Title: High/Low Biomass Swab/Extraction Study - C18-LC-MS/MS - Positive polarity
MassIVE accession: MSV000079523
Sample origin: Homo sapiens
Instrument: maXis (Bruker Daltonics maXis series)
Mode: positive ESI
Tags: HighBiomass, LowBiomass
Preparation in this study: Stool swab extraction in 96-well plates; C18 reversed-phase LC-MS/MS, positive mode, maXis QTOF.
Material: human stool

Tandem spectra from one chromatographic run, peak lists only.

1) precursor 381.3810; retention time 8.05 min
121.1002 <28> / 133.0838 <30> / 144.0010 <31> / 151.0837 <29> / 201.0748 <45> / 207.9897 <29> / 214.2525 <28> / 254.2541 <27> / 303.1316 <37> / 337.3207 <34> / 338.3404 <100> / 379.3182 <44> / 379.3660 <29> / 381.3762 <94>

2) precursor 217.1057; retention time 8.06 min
95.0878 <12> / 158.0813 <42> / 177.1471 <8> / 183.1053 <11> / 199.1259 <15> / 217.1039 <100>

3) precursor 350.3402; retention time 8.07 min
217.0525 <41> / 217.1052 <26> / 223.0958 <25> / 224.2018 <31> / 233.1367 <41> / 250.0692 <23> / 254.2460 <34> / 296.6966 <51> / 304.2578 <28> / 321.3134 <25> / 322.3105 <31> / 348.1545 <28> / 348.3050 <34> / 350.3369 <100>

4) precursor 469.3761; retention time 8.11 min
81.0814 <58> / 138.0888 <56> / 205.1977 <43> / 240.0939 <58> / 254.0956 <56> / 273.1197 <41> / 299.0847 <47> / 346.2374 <50> / 404.8408 <48> / 408.2201 <45> / 422.3557 <43> / 467.2819 <43> / 467.3788 <47> / 469.3821 <100>

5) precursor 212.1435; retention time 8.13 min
88.0795 <49> / 105.0347 <41> / 121.0259 <59> / 121.0828 <28> / 130.0849 <92> / 149.0595 <61> / 150.0664 <87> / 151.1155 <35> / 153.0623 <49> / 153.0918 <45> / 166.0972 <26> / 170.0925 <31> / 170.1833 <30> / 212.1451 <100>

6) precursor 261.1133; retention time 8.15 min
81.0708 <60> / 90.9765 <45> / 122.0759 <26> / 137.8460 <43> / 139.8397 <39> / 162.9858 <47> / 165.0738 <61> / 172.0991 <54> / 173.0797 <44> / 176.1166 <74> / 186.1120 <100> / 198.1312 <42> / 243.9915 <53> / 244.1188 <44>

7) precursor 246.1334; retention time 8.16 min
101.0582 <98> / 107.9659 <98> / 110.8699 <100> / 123.0862 <75> / 124.1052 <87> / 125.0928 <84> / 133.0633 <97> / 165.1096 <92> / 172.0986 <92> / 198.1228 <77> / 204.1398 <92> / 212.1479 <80> / 225.1317 <93> / 229.0656 <98>

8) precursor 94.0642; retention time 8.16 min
82.5363 <50> / 84.1262 <27> / 94.0641 <100>

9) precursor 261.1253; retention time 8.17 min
80.9455 <24> / 81.9737 <25> / 110.0716 <18> / 131.1050 <15> / 160.0799 <22> / 183.0945 <19> / 185.1043 <23> / 202.1137 <29> / 203.0815 <18> / 209.1526 <17> / 219.1313 <24> / 220.2039 <17> / 220.8623 <24> / 261.1248 <100>

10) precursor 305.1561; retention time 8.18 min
120.9821 <27> / 169.0440 <26> / 186.0631 <30> / 219.0871 <23> / 247.1694 <32> / 249.1331 <32> / 253.1060 <27> / 262.8388 <29> / 281.1391 <40> / 285.8222 <32> / 286.2829 <32> / 289.1122 <26> / 303.1455 <29> / 305.1524 <100>

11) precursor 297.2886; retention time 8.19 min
97.1050 <29> / 114.0896 <38> / 162.9985 <29> / 163.1305 <30> / 171.9620 <30> / 233.0790 <34> / 239.1123 <28> / 239.2318 <35> / 240.0910 <29> / 245.2259 <30> / 257.2506 <100> / 258.2502 <30> / 274.9035 <33> / 297.2849 <73>

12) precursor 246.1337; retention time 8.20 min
86.0592 <48> / 101.0590 <44> / 107.9642 <45> / 119.0871 <32> / 124.0863 <100> / 161.1079 <37> / 162.9122 <34> / 165.1198 <47> / 172.0942 <48> / 175.0759 <23> / 187.0815 <48> / 230.1381 <42> / 231.0801 <33> / 246.1348 <44>

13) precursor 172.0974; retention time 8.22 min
87.0488 <80> / 107.0863 <58> / 114.0875 <82> / 118.0047 <8> / 125.0172 <8> / 133.1160 <31> / 151.1032 <98> / 153.0008 <66> / 159.9265 <92> / 162.8411 <100>

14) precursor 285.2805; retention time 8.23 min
103.0756 <100> / 130.0962 <82> / 134.0743 <90> / 155.0537 <60> / 167.0440 <66> / 167.0620 <84> / 175.1232 <62> / 184.9853 <78> / 192.1351 <66> / 202.0628 <62> / 217.0808 <94> / 233.9084 <60> / 243.1208 <68> / 253.9069 <69>

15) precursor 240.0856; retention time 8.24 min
81.0671 <18> / 82.0727 <18> / 87.0468 <22> / 95.0850 <21> / 97.1010 <19> / 99.1235 <32> / 109.0996 <14> / 158.0833 <35> / 169.0930 <20> / 172.0961 <100> / 173.1005 <15> / 205.1920 <18> / 223.2383 <16> / 240.0854 <62>

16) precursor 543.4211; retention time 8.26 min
193.0125 <26> / 256.1102 <20> / 261.1171 <22> / 267.2602 <23> / 268.1157 <18> / 282.1267 <23> / 288.9668 <19> / 337.0903 <28> / 355.9229 <27> / 451.9784 <20> / 473.1865 <21> / 511.3493 <19> / 534.7284 <22> / 543.4211 <100>

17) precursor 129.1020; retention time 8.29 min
84.0441 <38> / 111.0543 <49> / 129.1055 <100>

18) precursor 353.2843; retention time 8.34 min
99.0645 <20> / 107.0555 <18> / 114.0748 <18> / 117.0713 <18> / 133.0907 <19> / 141.1097 <17> / 180.1739 <24> / 294.6862 <17> / 296.1454 <18> / 331.3096 <28> / 332.3081 <20> / 351.2493 <30> / 351.3440 <54> / 353.2825 <100>

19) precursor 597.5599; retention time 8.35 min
97.1030 <10> / 127.1469 <14> / 141.1097 <13> / 162.9020 <11> / 315.0681 <12> / 319.8432 <11> / 332.3004 <11> / 342.3639 <16> / 350.3003 <11> / 468.3379 <12> / 585.0145 <12> / 595.5815 <11> / 595.9135 <11> / 597.5632 <100>

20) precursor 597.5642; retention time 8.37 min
90.0534 <22> / 99.0662 <21> / 113.0747 <15> / 129.0687 <16> / 183.1592 <18> / 212.0900 <15> / 288.1833 <17> / 296.2927 <18> / 332.3078 <17> / 579.5532 <19> / 580.5799 <23> / 587.4072 <17> / 595.9720 <19> / 597.5634 <100>

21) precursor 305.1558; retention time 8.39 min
80.9437 <28> / 157.1328 <24> / 162.9059 <20> / 204.1141 <22> / 209.0951 <19> / 222.1583 <20> / 236.1028 <28> / 246.0891 <20> / 250.1163 <21> / 251.0356 <25> / 259.1611 <23> / 285.2712 <38> / 303.1448 <32> / 305.1576 <100>

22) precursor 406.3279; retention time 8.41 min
164.0993 <25> / 179.0946 <29> / 186.1091 <20> / 210.1918 <23> / 220.1654 <22> / 250.2042 <21> / 254.1064 <20> / 317.3058 <22> / 321.1458 <20> / 349.1327 <21> / 359.2991 <20> / 360.3154 <48> / 362.3393 <28> / 406.3266 <100>

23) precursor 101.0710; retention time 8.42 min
87.6843 <32> / 97.8862 <23> / 101.0703 <100>

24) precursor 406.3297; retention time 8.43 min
94.0255 <23> / 150.0590 <34> / 199.1230 <28> / 214.1914 <19> / 221.1796 <22> / 249.0985 <23> / 253.1091 <23> / 268.1124 <21> / 294.2188 <25> / 324.1099 <21> / 336.3902 <22> / 360.3221 <36> / 362.3431 <21> / 406.3289 <100>

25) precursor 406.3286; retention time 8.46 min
107.0843 <49> / 133.0885 <57> / 139.0531 <70> / 146.0818 <53> / 169.1371 <70> / 173.0745 <57> / 176.0322 <69> / 184.0698 <49> / 246.1671 <57> / 299.2927 <62> / 349.1553 <50> / 376.7516 <56> / 389.3195 <60> / 406.3310 <100>

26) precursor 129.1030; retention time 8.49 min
84.0751 <32> / 101.8519 <27> / 129.1047 <100>

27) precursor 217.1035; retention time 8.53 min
117.0778 <16> / 158.0804 <29> / 161.0650 <14> / 172.1028 <16> / 176.0717 <2> / 176.0981 <14> / 201.0862 <16> / 217.1053 <100>

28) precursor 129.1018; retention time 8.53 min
111.0898 <36> / 112.0937 <23> / 129.1007 <100>

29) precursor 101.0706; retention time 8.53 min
79.4286 <24> / 101.0705 <100>

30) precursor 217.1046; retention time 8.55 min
87.0432 <21> / 90.9746 <22> / 101.0609 <18> / 122.9385 <20> / 124.0830 <19> / 130.0644 <16> / 135.0614 <28> / 148.0879 <21> / 158.0813 <16> / 171.0143 <26> / 176.1074 <18> / 189.1129 <16> / 200.0921 <16> / 217.1055 <100>

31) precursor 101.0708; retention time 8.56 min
100.0819 <56> / 101.0717 <100>

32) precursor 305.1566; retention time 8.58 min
110.0612 <18> / 113.0578 <21> / 131.0822 <17> / 135.0036 <21> / 136.0753 <14> / 172.8260 <19> / 177.0862 <15> / 207.1276 <19> / 237.1151 <18> / 244.1063 <18> / 244.1716 <21> / 263.1418 <19> / 303.1399 <22> / 305.1562 <100>

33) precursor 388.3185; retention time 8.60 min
90.0628 <15> / 149.0189 <17> / 167.0285 <9> / 175.1258 <9> / 177.1099 <14> / 181.1225 <10> / 233.0850 <10> / 239.1522 <10> / 250.1822 <9> / 267.1269 <9> / 314.7293 <9> / 342.3167 <9> / 385.3906 <13> / 388.3193 <100>

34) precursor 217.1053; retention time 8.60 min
82.9450 <20> / 87.0506 <24> / 133.0746 <9> / 148.9820 <19> / 156.0778 <22> / 157.0754 <17> / 158.1012 <31> / 160.0798 <16> / 176.0769 <18> / 198.1842 <15> / 199.0865 <15> / 201.0719 <14> / 202.0910 <19> / 217.1050 <100>

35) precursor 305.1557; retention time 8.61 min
85.0679 <15> / 137.0813 <14> / 152.0431 <19> / 162.0985 <10> / 166.0766 <16> / 181.0984 <13> / 200.1286 <16> / 221.0070 <15> / 243.8516 <12> / 244.1684 <13> / 262.8354 <12> / 287.1547 <12> / 303.1281 <12> / 305.1552 <100>

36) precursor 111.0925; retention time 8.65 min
89.0037 <17> / 89.0187 <3> / 99.9149 <29> / 111.0910 <100>

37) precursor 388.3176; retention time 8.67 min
145.0671 <37> / 149.0204 <36> / 162.9908 <28> / 202.1589 <39> / 250.0912 <34> / 263.2354 <28> / 279.1624 <49> / 285.1201 <32> / 299.2431 <28> / 322.3192 <35> / 323.1836 <30> / 342.3120 <39> / 386.1561 <39> / 388.3181 <100>

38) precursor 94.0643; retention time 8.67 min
77.0405 <61> / 82.9142 <5> / 87.6322 <33> / 94.0649 <100>

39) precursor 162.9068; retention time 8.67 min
89.0600 <90> / 116.9853 <30> / 121.0718 <64> / 121.0871 <42> / 122.0736 <100>

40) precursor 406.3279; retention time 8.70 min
81.0189 <51> / 173.0771 <55> / 184.0752 <43> / 222.1811 <46> / 241.0995 <37> / 278.2067 <39> / 337.1147 <38> / 339.2260 <41> / 349.2259 <48> / 359.3296 <38> / 391.3306 <38> / 392.3657 <45> / 404.2693 <43> / 406.3266 <100>

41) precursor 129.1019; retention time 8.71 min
85.0395 <19> / 129.1027 <100>

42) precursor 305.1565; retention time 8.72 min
119.0480 <16> / 155.1206 <21> / 157.1229 <20> / 163.1432 <14> / 165.1300 <16> / 168.0786 <18> / 265.1583 <16> / 275.0190 <19> / 286.1316 <15> / 287.3335 <16> / 297.8793 <17> / 303.1336 <17> / 303.1594 <22> / 305.1591 <100>

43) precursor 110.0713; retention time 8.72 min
75.0571 <19> / 92.0511 <16> / 97.0110 <19> / 110.0704 <100>

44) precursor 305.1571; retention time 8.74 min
133.0173 <4> / 164.0357 <4> / 164.9154 <8> / 206.1872 <8> / 213.0929 <13> / 216.1074 <10> / 219.1224 <10> / 240.1095 <13> / 245.1387 <14> / 263.8163 <9> / 287.1885 <8> / 303.1211 <14> / 303.1905 <10> / 305.1568 <100>

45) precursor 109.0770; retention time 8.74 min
82.0601 <15> / 92.0511 <21> / 109.0768 <100>

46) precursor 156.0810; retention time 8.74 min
113.1043 <20> / 113.9453 <10> / 114.0068 <10> / 126.9206 <22> / 133.0563 <12> / 156.0802 <100>

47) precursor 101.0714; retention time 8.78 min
97.5405 <25> / 101.0721 <100>

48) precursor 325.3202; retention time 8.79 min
83.0854 <27> / 111.0731 <23> / 123.1150 <21> / 134.0951 <27> / 164.0817 <24> / 182.8903 <23> / 213.1163 <28> / 229.0747 <23> / 237.1183 <25> / 238.0591 <23> / 268.2755 <23> / 285.2807 <65> / 295.1816 <22> / 325.3170 <100>

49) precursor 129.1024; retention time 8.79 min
86.0390 <17> / 129.1012 <100>

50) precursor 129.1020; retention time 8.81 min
111.9464 <6> / 129.1034 <100>

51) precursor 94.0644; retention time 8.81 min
94.0655 <100> / 94.2231 <30>

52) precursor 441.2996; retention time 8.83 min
101.0589 <27> / 109.0996 <30> / 158.9749 <37> / 162.9020 <29> / 172.1106 <31> / 177.1576 <29> / 202.1023 <34> / 273.1230 <29> / 296.2344 <28> / 327.2242 <28> / 345.2874 <28> / 352.7988 <31> / 376.3694 <35> / 441.2930 <100>

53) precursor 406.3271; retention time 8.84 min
144.0607 <42> / 154.1292 <48> / 182.0817 <41> / 203.0985 <45> / 221.1756 <45> / 240.0909 <42> / 242.8499 <50> / 322.1621 <41> / 335.0496 <44> / 360.3250 <45> / 367.2341 <41> / 379.3918 <53> / 404.3290 <55> / 406.3217 <100>

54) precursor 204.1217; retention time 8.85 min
101.0597 <74> / 121.0784 <62> / 122.0715 <97> / 130.0826 <42> / 144.0989 <48> / 145.0983 <38> / 149.8911 <34> / 162.9021 <9> / 163.1001 <46> / 165.1428 <16> / 187.0908 <70> / 204.1228 <100>

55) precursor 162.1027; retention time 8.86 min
105.0347 <48> / 119.9587 <57> / 162.0991 <100>

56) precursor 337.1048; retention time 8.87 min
87.0413 <5> / 98.0929 <4> / 113.0196 <3> / 122.0318 <3> / 125.0549 <4> / 139.1187 <4> / 165.8690 <4> / 179.1851 <3> / 199.0079 <4> / 263.9777 <3> / 296.3221 <4> / 320.3019 <3> / 335.1733 <7> / 337.1052 <100>

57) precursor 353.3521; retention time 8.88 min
100.0759 <42> / 149.0712 <28> / 151.1471 <22> / 190.9820 <27> / 192.1350 <27> / 219.1846 <30> / 226.9518 <29> / 231.1252 <37> / 281.0889 <31> / 294.1573 <29> / 308.3146 <30> / 351.2310 <24> / 351.3419 <82> / 353.3552 <100>

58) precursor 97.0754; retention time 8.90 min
96.8797 <51> / 97.0757 <100>

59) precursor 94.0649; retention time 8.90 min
94.0656 <100>

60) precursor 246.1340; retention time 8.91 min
86.0628 <31> / 124.0866 <100> / 159.0901 <34> / 162.9145 <49> / 162.9704 <44> / 163.0973 <37> / 172.1010 <43> / 189.1127 <72> / 190.1092 <30> / 190.9874 <33> / 203.1181 <39> / 204.0855 <33> / 227.0686 <33> / 246.1335 <54>

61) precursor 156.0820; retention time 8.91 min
80.8756 <19> / 114.0906 <24> / 129.0730 <30> / 156.0804 <100>

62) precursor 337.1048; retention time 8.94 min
80.9490 <6> / 123.1192 <9> / 190.9051 <6> / 196.0321 <7> / 216.1102 <7> / 225.1106 <6> / 248.2426 <7> / 293.1864 <7> / 296.3438 <7> / 303.3150 <11> / 310.0207 <7> / 335.1767 <7> / 335.2213 <7> / 337.1043 <100>

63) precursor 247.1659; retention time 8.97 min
80.9490 <27> / 87.0487 <26> / 124.0878 <100> / 126.1020 <29> / 148.0915 <31> / 162.1288 <32> / 165.1171 <32> / 166.0995 <33> / 172.0959 <28> / 181.8268 <32> / 186.1171 <36> / 203.1380 <48> / 206.1385 <24> / 208.1788 <39>

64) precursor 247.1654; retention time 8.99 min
80.9490 <39> / 101.0609 <34> / 124.0877 <100> / 136.0707 <31> / 144.1036 <23> / 161.1255 <23> / 164.9180 <26> / 172.0966 <26> / 187.1168 <69> / 189.0801 <27> / 200.8634 <28> / 206.1958 <21> / 206.9502 <29> / 247.1665 <28>

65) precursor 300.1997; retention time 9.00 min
119.0892 <80> / 133.0850 <67> / 151.0959 <70> / 162.1087 <66> / 177.1127 <76> / 179.1719 <100> / 183.1376 <77> / 184.8933 <76> / 241.0932 <66> / 256.1389 <70> / 258.1698 <79> / 263.1515 <69> / 272.3121 <76> / 284.8147 <93>

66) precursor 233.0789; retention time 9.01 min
88.0497 <13> / 131.0868 <18> / 136.0730 <17> / 166.0895 <23> / 172.0985 <100> / 173.1063 <21> / 173.1147 <15> / 174.1013 <15> / 176.0454 <17> / 185.8842 <15> / 190.9053 <18> / 215.1499 <12> / 215.8883 <17> / 233.0784 <95>

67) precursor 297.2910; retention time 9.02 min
90.0629 <20> / 105.9823 <15> / 134.0674 <16> / 239.2292 <18> / 245.2322 <31> / 254.0844 <16> / 255.1440 <16> / 256.0213 <14> / 256.2695 <19> / 257.2462 <26> / 263.1516 <16> / 275.2697 <18> / 275.9826 <16> / 297.2894 <100>

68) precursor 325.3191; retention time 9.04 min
90.9746 <44> / 98.1087 <42> / 100.9230 <47> / 101.0749 <44> / 109.0726 <43> / 126.0887 <37> / 158.9674 <54> / 244.1280 <36> / 251.1329 <40> / 251.1550 <34> / 265.1129 <38> / 268.1157 <35> / 307.1429 <39> / 325.3193 <100>

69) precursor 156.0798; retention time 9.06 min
95.0587 <23> / 101.0729 <27> / 114.0620 <20> / 119.0849 <18> / 156.0813 <100>

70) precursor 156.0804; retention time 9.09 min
97.0776 <32> / 97.3069 <9> / 97.6917 <10> / 98.4773 <11> / 131.2759 <2> / 156.0815 <100>

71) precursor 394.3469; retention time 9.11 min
109.0976 <14> / 130.0804 <14> / 140.0443 <15> / 149.0161 <14> / 158.9633 <18> / 179.0655 <15> / 225.0840 <16> / 254.1035 <13> / 330.7006 <13> / 367.2076 <13> / 376.3272 <13> / 378.3316 <13> / 388.7117 <14> / 394.3466 <100>

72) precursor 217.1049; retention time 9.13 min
80.9491 <19> / 101.0599 <12> / 120.0807 <13> / 134.0697 <20> / 143.0221 <20> / 158.0829 <14> / 159.1129 <5> / 161.0574 <16> / 165.1376 <12> / 175.0285 <6> / 175.1206 <13> / 176.0612 <10> / 187.0978 <8> / 217.1078 <100>

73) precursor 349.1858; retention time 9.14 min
95.0878 <31> / 97.0697 <24> / 123.1171 <25> / 227.1917 <26> / 245.0547 <29> / 261.1107 <25> / 264.2687 <31> / 295.6838 <25> / 305.1150 <29> / 321.3063 <24> / 333.3270 <25> / 347.1807 <31> / 347.2023 <56> / 349.1832 <100>

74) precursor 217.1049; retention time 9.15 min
80.9480 <9> / 87.0469 <8> / 112.0789 <10> / 144.1036 <7> / 159.0727 <8> / 160.0949 <7> / 162.0909 <9> / 174.1117 <7> / 176.1086 <7> / 177.1311 <4> / 187.7836 <3> / 190.1285 <7> / 199.0809 <8> / 217.1055 <100>

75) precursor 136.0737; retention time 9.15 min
82.9106 <26> / 95.0586 <23> / 119.0610 <24> / 136.0748 <100>

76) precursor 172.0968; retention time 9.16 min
86.0536 <46> / 87.0423 <51> / 111.0541 <46> / 155.1180 <67> / 172.0937 <100>

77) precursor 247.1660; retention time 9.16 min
124.0365 <22> / 124.0861 <100> / 132.9898 <16> / 148.0804 <16> / 165.1120 <17> / 172.0946 <21> / 180.0724 <17> / 189.0527 <16> / 189.1046 <18> / 190.1011 <18> / 205.0525 <16> / 206.0644 <17> / 206.0901 <15> / 247.1672 <20>

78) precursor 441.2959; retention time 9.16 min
107.9728 <32> / 194.1466 <29> / 235.1262 <24> / 281.0490 <23> / 299.1535 <23> / 305.2468 <24> / 307.2021 <23> / 311.3102 <28> / 376.3142 <24> / 410.3727 <32> / 438.4538 <25> / 439.2307 <24> / 439.3720 <33> / 441.2954 <100>

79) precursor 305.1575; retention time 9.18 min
80.9489 <17> / 164.0737 <10> / 166.1122 <13> / 173.0506 <17> / 173.1029 <11> / 225.9643 <14> / 233.0665 <9> / 238.0678 <11> / 240.8182 <8> / 246.1198 <11> / 266.0456 <9> / 282.0595 <14> / 303.1442 <16> / 305.1561 <100>

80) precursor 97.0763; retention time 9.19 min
75.2879 <32> / 97.0748 <100>

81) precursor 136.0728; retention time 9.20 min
96.0692 <15> / 96.0829 <25> / 136.0732 <100>

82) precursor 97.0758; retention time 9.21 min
96.0536 <30> / 97.0764 <100> / 97.1382 <5>

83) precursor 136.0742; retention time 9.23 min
117.9550 <26> / 118.0738 <37> / 119.0610 <21> / 136.0760 <100>

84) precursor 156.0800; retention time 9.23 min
92.0053 <18> / 104.9675 <27> / 112.9880 <2> / 141.9399 <2> / 156.0797 <100>

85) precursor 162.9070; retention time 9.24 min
91.0524 <77> / 138.9992 <100> / 146.0962 <58> / 148.0903 <91>

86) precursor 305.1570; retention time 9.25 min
111.1128 <9> / 128.1375 <6> / 137.0069 <7> / 174.0776 <9> / 186.1118 <6> / 187.1113 <7> / 217.8734 <6> / 232.1086 <8> / 238.0743 <7> / 247.1287 <5> / 251.1518 <7> / 303.1458 <7> / 303.1835 <8> / 305.1576 <100>

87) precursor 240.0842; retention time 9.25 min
87.0469 <17> / 97.1049 <31> / 142.1555 <31> / 158.0806 <47> / 166.0843 <31> / 171.0922 <49> / 172.0975 <100> / 173.1005 <37> / 182.0978 <29> / 195.0119 <31> / 199.0781 <44> / 210.0593 <38> / 224.1214 <28> / 240.0839 <55>

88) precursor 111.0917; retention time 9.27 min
98.0043 <13> / 111.0917 <100>

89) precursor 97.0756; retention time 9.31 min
97.0760 <100>

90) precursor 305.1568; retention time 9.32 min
107.9604 <9> / 180.0991 <8> / 203.1267 <9> / 207.1217 <9> / 223.1313 <10> / 246.1139 <5> / 248.1079 <8> / 249.1339 <12> / 255.0485 <10> / 279.0926 <11> / 303.0900 <11> / 303.1142 <7> / 303.1451 <10> / 305.1570 <100>

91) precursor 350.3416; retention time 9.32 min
80.9508 <15> / 97.1030 <16> / 180.9085 <14> / 200.0808 <17> / 200.8549 <19> / 206.0644 <17> / 216.9264 <23> / 224.0767 <22> / 232.0632 <19> / 280.1132 <14> / 282.1299 <14> / 303.1385 <17> / 321.2990 <16> / 350.3435 <100>
